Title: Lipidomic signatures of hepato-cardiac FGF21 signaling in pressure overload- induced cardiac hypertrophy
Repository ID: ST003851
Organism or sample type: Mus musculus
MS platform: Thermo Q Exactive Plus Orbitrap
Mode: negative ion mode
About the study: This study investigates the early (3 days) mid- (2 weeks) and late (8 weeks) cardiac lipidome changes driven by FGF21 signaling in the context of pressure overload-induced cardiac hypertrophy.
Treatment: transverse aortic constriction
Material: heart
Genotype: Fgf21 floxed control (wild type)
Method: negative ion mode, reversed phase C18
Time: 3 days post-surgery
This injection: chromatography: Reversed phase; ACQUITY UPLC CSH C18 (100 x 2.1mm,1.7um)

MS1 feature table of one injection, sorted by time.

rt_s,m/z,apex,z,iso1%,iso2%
26,222.8839,6.8e4,-,-,-
31,221.8291,1.6e5,-,-,-
31,297.8698,9.8e4,-,-,-
33,183.0040,2.6e5,-,-,-
33,281.0044,7.6e4,-,-,-
33,271.0027,7.6e4,-,-,-
33,208.9837,7.5e4,-,-,-
33,165.0181,7.4e4,-,-,-
35,159.0649,1.7e5,-,-,-
35,231.0095,1.5e5,-,-,-
35,227.0920,1.3e5,-,-,-
35,185.0808,1.1e5,-,-,-
35,182.9874,7.7e4,-,-,-
35,348.9930,6.7e4,-,-,-
37,203.9452,2.1e5,-,-,-
37,242.1760,1.4e5,-,-,-
37,244.9639,1.2e5,-,-,-
37,178.9767,1.2e5,-,-,-
37,201.1123,1.1e5,-,-,-
37,229.9520,8.7e4,-,-,-
37,174.0299,8.2e4,-,-,-
37,175.0269,8.2e4,-,-,-
37,169.0858,7.7e4,-,-,-
37,262.9099,7.1e4,-,-,-
39,173.9250,2.4e5,-,-,-
39,160.8914,1.7e5,-,-,-
39,306.9096,1.7e5,-,-,-
39,206.9718,1.7e5,-,-,-
39,161.8928,1.3e5,-,-,-
39,190.8873,1.0e5,-,-,-
39,158.8919,1.0e5,-,-,-
39,299.8757,9.8e4,-,-,-
39,307.9017,8.4e4,-,-,-
39,228.8533,7.7e4,-,-,-
40,156.8936,1.7e5,-,-,-
40,229.8612,1.5e5,-,-,-
40,164.8942,1.1e5,-,-,-
40,202.8582,8.0e4,1,24,-
41,199.8637,1.1e5,-,-,-
41,324.8980,9.4e4,-,-,-
41,166.0497,7.4e4,-,-,-
41,422.8861,6.2e4,-,-,-
42,253.1445,1.0e5,-,-,-
42,229.1441,6.8e4,-,-,-
42,256.9064,2.6e5,-,-,-
43,241.1806,1.1e5,-,-,-
43,214.0502,8.1e4,-,-,-
43,173.1171,7.1e4,-,-,-
43,308.9050,6.2e4,-,-,-
45,407.1565,2.5e5,-,-,-
45,265.1480,1.7e5,-,-,-
45,309.1656,1.1e5,-,-,-
45,391.1072,9.8e4,-,-,-
45,223.1698,9.7e4,-,-,-
45,421.1559,7.8e4,-,-,-
45,409.0962,7.1e4,-,-,-
45,295.1550,6.1e4,-,-,-
45,297.0167,6.1e4,-,-,-
45,587.3593,1.8e5,1,33,-
45,376.0989,1.4e5,-,-,-
45,241.1442,1.3e5,-,-,-
45,396.0989,1.2e5,-,-,-
45,267.1967,1.2e5,-,-,-
45,202.8621,1.1e5,-,-,-
45,392.0939,1.0e5,-,-,-
45,220.8868,8.9e4,-,-,-
45,456.2973,8.9e4,-,-,-
45,260.9048,8.6e4,-,-,-
45,552.0766,8.2e4,-,-,-
45,438.0991,8.2e4,-,-,-
45,510.0794,6.8e4,-,-,-
45,485.1040,6.5e4,-,-,-
45,188.8866,6.4e4,-,-,-
45,230.9880,6.3e4,-,-,-
45,235.1336,5.9e4,-,-,-
46,422.1042,9.7e4,-,-,-
46,199.1694,8.0e4,-,-,-
46,187.1329,7.5e4,-,-,-
46,311.2231,7.3e4,-,-,-
46,339.0546,6.8e4,-,-,-
46,432.2972,9.2e4,-,-,-
46,373.1430,9.1e4,-,-,-
47,421.8854,1.0e5,-,-,-
47,259.9041,9.3e4,-,-,-
48,243.1963,1.3e5,-,-,-
48,260.8990,1.7e5,-,-,-
49,311.1638,1.9e5,-,-,-
49,249.1495,6.3e4,-,-,-
50,225.1855,1.7e5,-,-,-
50,269.2125,1.5e5,1,20,-
50,300.7843,1.0e5,-,-,-
50,458.3129,1.4e5,1,24,-
50,208.0971,1.0e5,-,-,-
51,251.2016,2.3e5,-,-,-
51,586.3158,2.0e5,1,40,-
51,234.8195,1.2e5,-,-,-
51,447.1617,1.8e5,1,30,-
51,299.7766,6.3e4,-,-,-
52,239.1650,1.1e5,-,-,-
52,440.3023,1.0e5,1,41,-
